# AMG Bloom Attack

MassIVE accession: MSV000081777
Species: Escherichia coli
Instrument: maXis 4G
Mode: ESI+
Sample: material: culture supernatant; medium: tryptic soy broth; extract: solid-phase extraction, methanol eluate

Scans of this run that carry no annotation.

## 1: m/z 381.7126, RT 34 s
strong (>30%): 129.102 136.076
medium (5-30%): 84.080 91.053 119.049 137.079 181.097 215.140 239.150 240.137

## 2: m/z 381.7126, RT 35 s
strong (>30%): 136.076
medium (5-30%): 91.054 119.048 129.102 137.078 147.045 181.097 215.139 239.151 240.136

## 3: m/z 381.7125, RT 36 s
strong (>30%): 129.102 136.076
medium (5-30%): 84.044 84.080 91.054 119.049 137.079 181.098 215.139 240.136

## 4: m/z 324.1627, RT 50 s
strong (>30%): 110.071 130.064 183.150 210.090 229.154 269.161 272.135 292.165
medium (5-30%): 164.093 195.087

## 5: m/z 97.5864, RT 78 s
strong (>30%): 97.584
medium (5-30%): 78.987 95.059

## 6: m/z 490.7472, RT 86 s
strong (>30%): 360.689 361.190
medium (5-30%): 110.071 116.070 129.102 361.692
weak (<5%): 244.130 245.129 261.124 341.185

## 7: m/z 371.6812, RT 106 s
strong (>30%): 136.076
medium (5-30%): 76.038 112.086 119.049 137.079 195.116 239.104 275.151 320.173
weak (<5%): 86.096

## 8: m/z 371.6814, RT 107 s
strong (>30%): 136.076
medium (5-30%): 91.054 112.086 137.080 157.107 239.105 275.150 292.180 320.175
weak (<5%): 76.039

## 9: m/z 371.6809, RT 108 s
strong (>30%): 136.076
medium (5-30%): 91.054 110.072 112.090 137.076 144.082 252.140 275.151 292.178 320.173

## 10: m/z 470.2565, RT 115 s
strong (>30%): 181.134 244.130
medium (5-30%): 123.091 130.050 147.077 151.086 199.092 209.129 227.085 245.132

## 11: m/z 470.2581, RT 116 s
strong (>30%): 244.130
medium (5-30%): 147.076 151.086 181.135 199.091 209.130 227.086 245.133
weak (<5%): 123.090 171.094

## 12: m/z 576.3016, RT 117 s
strong (>30%): 217.122 245.129 266.126 314.172 428.216 576.298
medium (5-30%): 110.071 155.094 331.163 419.722

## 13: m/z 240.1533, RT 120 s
strong (>30%): 86.095 110.069
medium (5-30%): 84.079 86.073 138.068 156.073 166.062 229.154 234.125 235.122

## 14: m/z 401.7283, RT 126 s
strong (>30%): 84.080 244.131
medium (5-30%): 129.102 136.076 147.077 227.104 233.129 245.134 299.210 396.262

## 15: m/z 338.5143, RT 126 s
strong (>30%): 110.071 244.166
medium (5-30%): 84.080 129.102 147.113 217.133 226.129 240.127 274.154 298.157

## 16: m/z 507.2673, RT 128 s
strong (>30%): 110.071 244.167 507.267
medium (5-30%): 84.080 129.101 147.113 226.155 266.162
weak (<5%): 130.087 371.691

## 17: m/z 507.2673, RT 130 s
strong (>30%): 110.071 244.166 507.267
medium (5-30%): 84.080 129.102 147.113 266.161
weak (<5%): 245.170 248.152 420.218

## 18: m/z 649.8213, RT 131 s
strong (>30%): 217.119 314.172 649.823
medium (5-30%): 221.104 235.120 285.102 315.175 493.240 493.742 541.766

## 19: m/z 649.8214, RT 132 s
strong (>30%): 217.119 314.172 649.821
medium (5-30%): 221.104 235.120 285.102 315.174 493.239 493.740 541.767

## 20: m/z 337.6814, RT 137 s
strong (>30%): 143.118 244.130
medium (5-30%): 130.050 136.076 147.077 171.113 227.103 233.129 245.134 261.125

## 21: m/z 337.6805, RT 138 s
strong (>30%): 143.118 244.130
medium (5-30%): 130.050 136.075 147.076 171.113 227.103 233.129 245.132 261.124

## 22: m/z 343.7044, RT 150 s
strong (>30%): 142.098 214.131 229.156
medium (5-30%): 112.087 120.080 127.086 156.095 169.109 186.136 311.184

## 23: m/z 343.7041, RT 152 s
strong (>30%): 142.098 214.131 229.156
medium (5-30%): 112.087 120.081 156.095 169.108 186.135 230.159 311.184

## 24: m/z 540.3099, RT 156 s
strong (>30%): 200.140 215.140
medium (5-30%): 86.097 155.118 183.150 211.144 216.143 228.136 308.198 417.741

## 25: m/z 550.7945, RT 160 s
strong (>30%): 136.076 230.114
medium (5-30%): 155.082 183.149 213.087 217.134 231.117 235.145 337.224 365.220

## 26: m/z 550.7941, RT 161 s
strong (>30%): 136.076 230.114
medium (5-30%): 155.081 183.149 217.134 231.117 235.145 245.129 337.225 365.219

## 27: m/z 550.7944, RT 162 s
strong (>30%): 230.115
medium (5-30%): 136.076 155.082 183.150 217.135 231.117 235.145 245.130 337.225 365.220

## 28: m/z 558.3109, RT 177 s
strong (>30%): 151.050 163.051 215.139 219.114 236.140 264.136
medium (5-30%): 86.096 134.023 152.034 183.149

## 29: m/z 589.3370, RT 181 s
strong (>30%): 184.076 229.156 236.141 264.136 326.209
medium (5-30%): 151.050 163.050 219.113 245.116 327.212

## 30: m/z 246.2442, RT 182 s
strong (>30%): 246.245
medium (5-30%): 120.085 182.098 217.134 228.230
weak (<5%): 86.094 88.076 155.092 156.080 200.108

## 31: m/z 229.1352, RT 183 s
strong (>30%): 108.044 148.078 181.097 229.136
medium (5-30%): 109.049 119.955 121.078 149.080 156.060 182.103

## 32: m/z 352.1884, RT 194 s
strong (>30%): 179.118 235.109 352.190
medium (5-30%): 84.044 123.055 129.071 131.086 180.119 193.136 194.118

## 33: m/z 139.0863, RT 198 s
strong (>30%): 139.088
medium (5-30%): 81.031 108.069 109.076 121.076 123.075 130.063

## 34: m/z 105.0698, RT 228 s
strong (>30%): 105.070
medium (5-30%): 79.054

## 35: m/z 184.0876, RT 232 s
strong (>30%): 97.990 105.033
medium (5-30%): 105.015 136.968 141.956 143.053 145.003 159.968 172.064 184.085

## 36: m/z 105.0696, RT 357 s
strong (>30%): 105.072
medium (5-30%): 96.049 103.055

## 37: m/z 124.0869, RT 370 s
strong (>30%): 124.084
medium (5-30%): 74.937 79.053 83.056 97.040 105.075 106.072 107.057 107.079
weak (<5%): 102.948

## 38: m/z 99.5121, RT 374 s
strong (>30%): 97.009
medium (5-30%): 74.938 88.004

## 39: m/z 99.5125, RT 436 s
strong (>30%): 97.009
medium (5-30%): 87.033 88.005 98.006

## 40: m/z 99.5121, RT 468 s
strong (>30%): 97.011
medium (5-30%): 95.131

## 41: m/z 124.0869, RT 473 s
strong (>30%): 124.087
weak (<5%): 106.073

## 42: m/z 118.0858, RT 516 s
strong (>30%): 118.088
medium (5-30%): 76.932 104.939 112.954 113.952

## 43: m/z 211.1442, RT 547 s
strong (>30%): 211.146
medium (5-30%): 86.096 154.062 154.082 195.143
weak (<5%): 183.153

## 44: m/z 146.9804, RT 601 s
strong (>30%): 123.964 146.980
medium (5-30%): 78.928 116.972 118.963 121.968 125.947 127.975 133.962 137.968

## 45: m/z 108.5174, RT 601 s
strong (>30%): 87.004 88.004 96.009 97.009 106.015
medium (5-30%): 78.000 87.067 96.025 105.015 107.010

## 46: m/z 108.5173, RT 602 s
strong (>30%): 87.004 96.010
medium (5-30%): 86.006 88.008 90.947 95.011 97.008 105.015 106.016
weak (<5%): 98.015

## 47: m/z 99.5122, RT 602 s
strong (>30%): 87.005 88.003 97.010
medium (5-30%): 79.001 96.011 98.006
weak (<5%): 84.935 84.994 89.004

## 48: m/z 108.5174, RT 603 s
strong (>30%): 87.004 96.009
medium (5-30%): 77.998 86.009 88.005 95.011 97.009 98.012 105.014
weak (<5%): 88.026

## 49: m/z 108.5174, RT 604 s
strong (>30%): 87.004 96.009
medium (5-30%): 77.997 99.948 105.013
weak (<5%): 86.007 90.040 94.995 97.011 98.015

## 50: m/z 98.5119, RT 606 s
strong (>30%): 87.004 96.009
medium (5-30%): 95.011
weak (<5%): 77.999 88.005 90.948

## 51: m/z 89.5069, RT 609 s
strong (>30%): 87.004
medium (5-30%): 77.999 86.007
weak (<5%): 87.058

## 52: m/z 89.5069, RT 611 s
strong (>30%): 87.004
medium (5-30%): 77.999
weak (<5%): 86.006

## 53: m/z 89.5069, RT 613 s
strong (>30%): 87.004
medium (5-30%): 86.006
weak (<5%): 77.998

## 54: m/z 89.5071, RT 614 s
strong (>30%): 87.004
weak (<5%): 77.999 86.006

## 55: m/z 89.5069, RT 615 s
strong (>30%): 87.004
medium (5-30%): 86.007
weak (<5%): 77.998

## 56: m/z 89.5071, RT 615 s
strong (>30%): 87.004
medium (5-30%): 77.999 86.006

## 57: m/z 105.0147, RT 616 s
strong (>30%): 90.020 98.515

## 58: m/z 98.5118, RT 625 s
strong (>30%): 87.005 96.009
medium (5-30%): 77.997
weak (<5%): 86.008 89.965

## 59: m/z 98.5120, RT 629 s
strong (>30%): 87.004 96.010
medium (5-30%): 77.999 86.008 88.954 90.922 90.948 95.010 97.011

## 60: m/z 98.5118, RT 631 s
strong (>30%): 87.005 96.009
medium (5-30%): 95.012

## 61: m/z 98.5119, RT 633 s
strong (>30%): 87.003 96.006
medium (5-30%): 77.997 95.015

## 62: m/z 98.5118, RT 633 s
strong (>30%): 87.003 96.010
medium (5-30%): 87.079 95.009 95.971 96.135

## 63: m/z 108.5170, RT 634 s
strong (>30%): 87.004 96.008
medium (5-30%): 86.004 88.004 95.011 105.013

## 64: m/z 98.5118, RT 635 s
strong (>30%): 87.008 96.007
medium (5-30%): 86.010 89.001 89.941 90.948 95.012 97.009

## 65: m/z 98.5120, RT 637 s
strong (>30%): 87.005 96.009
medium (5-30%): 77.999 79.016 87.030 88.950 90.948 95.010 95.956

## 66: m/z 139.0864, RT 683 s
strong (>30%): 121.076 139.088
medium (5-30%): 96.066 99.948 104.034 106.938 108.068 109.081 117.949 122.062

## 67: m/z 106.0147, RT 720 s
strong (>30%): 95.051 103.044

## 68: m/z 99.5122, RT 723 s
strong (>30%): 97.009
medium (5-30%): 88.005 89.057 98.008
weak (<5%): 89.000 90.002 92.950 96.009

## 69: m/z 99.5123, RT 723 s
strong (>30%): 97.009
medium (5-30%): 78.999 88.003 96.009
weak (<5%): 97.996

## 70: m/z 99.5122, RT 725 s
strong (>30%): 88.005 97.009
medium (5-30%): 96.009 98.008
weak (<5%): 74.938

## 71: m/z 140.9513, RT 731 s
strong (>30%): 140.953
medium (5-30%): 93.955 101.951 102.947 113.103 116.965 127.972 130.975 131.950
weak (<5%): 75.917

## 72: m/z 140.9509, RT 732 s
strong (>30%): 140.951
medium (5-30%): 82.028 83.928 96.973 112.097 115.953 118.966 126.969 131.973 135.956

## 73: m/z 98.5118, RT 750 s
strong (>30%): 87.004 96.011
medium (5-30%): 86.004 89.965 90.947

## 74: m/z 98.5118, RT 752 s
strong (>30%): 87.004 96.007
medium (5-30%): 77.999 82.993 86.005 89.924 90.947 90.984 95.011
weak (<5%): 96.043

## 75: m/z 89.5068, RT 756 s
strong (>30%): 87.004
medium (5-30%): 77.999
weak (<5%): 81.937 86.005

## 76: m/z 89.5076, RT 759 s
strong (>30%): 87.004
medium (5-30%): 77.998 86.007
weak (<5%): 87.064

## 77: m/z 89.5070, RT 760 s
strong (>30%): 87.004
medium (5-30%): 78.000 88.005
weak (<5%): 86.007 87.120

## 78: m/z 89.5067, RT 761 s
strong (>30%): 87.004
medium (5-30%): 77.999
weak (<5%): 86.005 86.027

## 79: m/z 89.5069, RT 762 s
strong (>30%): 87.004
medium (5-30%): 86.006
weak (<5%): 77.999 86.974

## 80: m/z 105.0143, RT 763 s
strong (>30%): 79.055 95.049 99.018

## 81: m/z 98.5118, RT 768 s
strong (>30%): 87.004 96.008
medium (5-30%): 78.000 86.005 86.981 90.951 95.012

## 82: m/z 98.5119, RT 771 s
strong (>30%): 87.003 96.009
medium (5-30%): 77.998 90.947

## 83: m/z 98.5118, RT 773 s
strong (>30%): 87.003 96.009
medium (5-30%): 86.005 88.069 90.949 96.130

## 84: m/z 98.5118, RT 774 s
strong (>30%): 87.005 96.009
weak (<5%): 88.951
